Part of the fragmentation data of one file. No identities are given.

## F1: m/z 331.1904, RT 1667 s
mass/charge:
331.1902; 313.1776; 301.1808; 299.1790; 295.1687; 285.1744; 284.1753; 283.1700; 267.1724; 265.1656; 255.1662; 183.1085; 169.0951; 131.0850
I:
0.628; 0.246; 0.120; 0.081; 0.126; 0.091; 0.234; 1.000; 0.120; 0.085; 0.083; 0.082; 0.085; 0.086
